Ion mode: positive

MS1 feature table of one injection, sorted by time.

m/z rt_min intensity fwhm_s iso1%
580.569 14.74 3.1e1 8 -
662.644 14.74 2.8e1 6 -
138.973 14.74 2.1e1 16 -
630.583 14.74 2.0e1 8 -
506.456 14.75 3.9e1 12 -
113.016 14.75 2.8e1 5 -
530.451 14.75 2.6e1 3 -
535.498 14.75 1.6e1 5 -
578.552 14.76 3.9e1 16 -
622.605 14.76 3.7e1 3 -
101.069 14.76 3.6e1 30 -
602.551 14.76 2.8e1 5 -
144.982 14.76 2.5e1 3 -
101.963 14.76 1.3e1 14 -
512.513 14.76 3.2e1 5 -
688.667 14.76 1.4e1 9 -
573.517 14.76 1.2e1 7 -
658.608 14.77 1.7e1 5 -
440.424 14.77 1.4e1 5 -
558.479 14.78 2.1e1 4 -
157.083 14.78 1.9e1 5 -
595.583 14.78 1.9e1 2 -
579.553 14.78 1.7e1 4 -
542.447 14.78 1.1e1 4 -
223.987 14.79 4.2e1 30 -
620.595 14.79 3.5e1 9 -
245.881 14.79 3.0e1 4 -
526.525 14.79 2.5e1 7 -
505.447 14.79 1.2e1 6 -
680.666 14.79 1.2e1 2 -
582.573 14.80 2.3e1 3 -
586.528 14.80 2.3e1 6 -
539.534 14.80 1.6e1 5 -
640.646 14.80 1.4e1 4 -
156.983 14.80 1.1e1 3 -
505.240 14.81 4.2e1 8 -
576.544 14.81 3.0e1 3 -
622.626 14.81 3.0e1 7 -
590.546 14.81 2.7e1 3 -
649.636 14.81 2.1e1 4 -
675.665 14.81 1.2e1 6 -
113.965 14.81 1.1e1 5 -
284.906 14.82 3.1e1 10 -
646.608 14.82 2.9e1 5 -
498.487 14.82 2.9e1 5 -
618.578 14.82 2.8e1 6 -
100.012 14.82 1.9e1 9 -
561.516 14.82 1.2e1 5 -
562.523 14.82 3.9e1 5 -
550.525 14.82 3.9e1 4 -
574.524 14.82 3.1e1 8 -
600.542 14.82 2.4e1 3 -
664.650 14.82 1.9e1 4 -
507.470 14.82 1.9e1 6 -
607.592 14.82 1.8e1 6 -
617.577 14.82 1.5e1 4 -
651.664 14.82 1.3e1 4 -
548.500 14.83 4.6e1 7 -
468.449 14.83 4.5e1 4 -
447.249 14.83 3.1e1 5 -
672.641 14.83 1.5e1 4 -
508.479 14.84 5.8e1 15 -
590.557 14.84 3.8e1 8 -
632.598 14.84 2.9e1 7 -
144.979 14.84 2.8e1 4 -
588.537 14.84 2.7e1 5 -
688.649 14.84 1.6e1 4 -
566.561 14.85 4.1e1 5 -
554.552 14.85 3.6e1 9 -
650.646 14.85 2.9e1 5 -
142.990 14.85 2.5e1 3 -
670.622 14.85 1.1e1 3 -
494.465 14.86 4.7e1 7 -
504.443 14.86 3.1e1 4 -
537.502 14.86 2.4e1 6 -
549.521 14.86 2.2e1 5 -
658.627 14.86 2.1e1 4 -
579.568 14.86 1.9e1 3 -
559.501 14.86 1.3e1 6 -
546.498 14.87 5.0e1 6 -
566.551 14.87 4.7e1 17 -
454.434 14.87 2.4e1 11 -
633.592 14.87 2.0e1 6 -
619.602 14.87 1.7e1 6 -
101.007 14.87 1.4e1 4 -
552.544 14.87 4.6e1 6 -
553.533 14.87 1.8e1 3 -
158.964 14.87 1.1e1 3 -
282.275 14.88 4.2e1 3 -
492.445 14.88 3.5e1 14 -
644.594 14.88 2.8e1 6 -
646.622 14.88 2.7e1 9 -
147.949 14.88 1.2e1 7 -
527.227 14.88 1.0e1 3 -
618.580 14.89 3.9e1 9 -
498.497 14.89 3.8e1 6 -
648.620 14.89 3.3e1 6 -
245.875 14.89 3.0e1 5 -
591.552 14.89 2.3e1 7 -
495.460 14.89 2.3e1 12 -
508.265 14.89 1.2e1 3 -
534.488 14.90 5.1e1 9 -
594.587 14.90 4.9e1 8 -
480.446 14.90 4.3e1 28 -
632.610 14.90 3.8e1 6 -
646.602 14.90 3.1e1 4 -
483.465 14.90 2.0e1 5 -
485.474 14.90 1.3e1 4 -
157.083 14.91 2.7e1 8 -
523.499 14.91 2.3e1 8 -
556.467 14.91 1.2e1 3 -
469.452 14.91 1.1e1 4 -
508.472 14.92 5.1e1 3 -
518.462 14.92 4.1e1 3 43
551.518 14.92 2.8e1 6 -
504.451 14.92 2.1e1 4 -
283.279 14.92 1.3e1 5 -
622.611 14.93 4.4e1 5 -
223.987 14.93 4.0e1 3 -
596.596 14.93 3.4e1 8 -
470.462 14.93 2.6e1 8 -
521.482 14.93 2.4e1 4 -
600.539 14.93 1.9e1 3 -
637.641 14.93 1.8e1 5 -
113.966 14.93 1.2e1 6 -
673.623 14.93 1.2e1 6 -
536.508 14.93 5.8e1 16 -
245.878 14.93 3.5e1 4 -
588.538 14.93 3.3e1 5 -
478.428 14.93 3.2e1 4 -
631.566 14.93 2.1e1 6 -
506.251 14.93 1.6e1 9 -
651.639 14.93 1.5e1 4 -
675.645 14.93 1.4e1 6 -
141.980 14.94 6.9e1 4 -
574.520 14.94 4.8e1 6 -
602.550 14.94 2.3e1 4 -
670.599 14.94 1.6e1 5 -
555.547 14.94 1.4e1 4 -
573.504 14.94 1.3e1 5 -
636.639 14.95 3.3e1 5 -
595.592 14.95 2.1e1 5 -
284.909 14.96 2.9e1 4 -
465.249 14.96 2.6e1 8 -
537.513 14.96 2.6e1 6 -
558.488 14.96 2.4e1 13 -
614.552 14.96 2.2e1 4 -
556.554 14.96 2.2e1 5 -
678.673 14.96 1.8e1 6 -
443.326 14.96 1.4e1 4 -
514.508 14.96 1.3e1 3 -
482.464 14.97 5.5e1 14 -
186.978 14.97 4.7e1 27 -
623.621 14.97 1.9e1 6 -
125.968 14.97 1.2e1 6 -
510.494 14.98 6.1e1 20 -
574.532 14.98 3.7e1 6 -
632.600 14.98 3.5e1 5 -
504.435 14.98 2.5e1 4 -
541.201 14.98 2.3e1 5 -
569.575 14.98 2.0e1 3 -
645.588 14.98 1.7e1 5 -
137.966 14.98 1.6e1 7 -
144.978 14.98 4.4e1 6 -
646.615 14.98 3.5e1 5 -
114.013 14.98 2.5e1 7 -
674.655 14.98 2.1e1 9 -
519.458 14.98 2.0e1 3 -
511.507 14.98 2.0e1 4 -
185.987 14.98 1.3e1 5 -
665.671 14.98 1.3e1 4 -
654.690 14.98 1.1e1 4 -
507.260 14.99 5.5e1 3 -
588.534 14.99 3.5e1 8 -
146.979 14.99 2.5e1 7 -
530.467 14.99 2.5e1 6 -
470.472 14.99 2.4e1 5 -
633.611 14.99 2.3e1 3 -
548.510 15.00 6.1e1 13 -
565.534 15.00 2.5e1 8 -
706.713 15.00 1.5e1 4 -
552.535 15.01 6.2e1 6 -
602.566 15.01 3.7e1 4 -
243.881 15.02 7.3e1 13 -
566.553 15.02 5.5e1 3 -
620.606 15.02 4.4e1 14 -
526.524 15.02 4.1e1 8 -
470.459 15.02 3.5e1 3 -
609.605 15.02 1.8e1 4 -
286.902 15.02 1.6e1 3 -
730.706 15.02 1.2e1 4 -
512.505 15.03 4.4e1 4 -
511.496 15.03 3.6e1 3 -
660.624 15.03 3.3e1 6 -
638.639 15.03 2.9e1 12 -
542.548 15.03 2.5e1 7 -
521.477 15.03 2.1e1 3 -
690.695 15.03 1.9e1 5 -
469.448 15.03 1.6e1 4 -
657.603 15.03 1.6e1 5 -
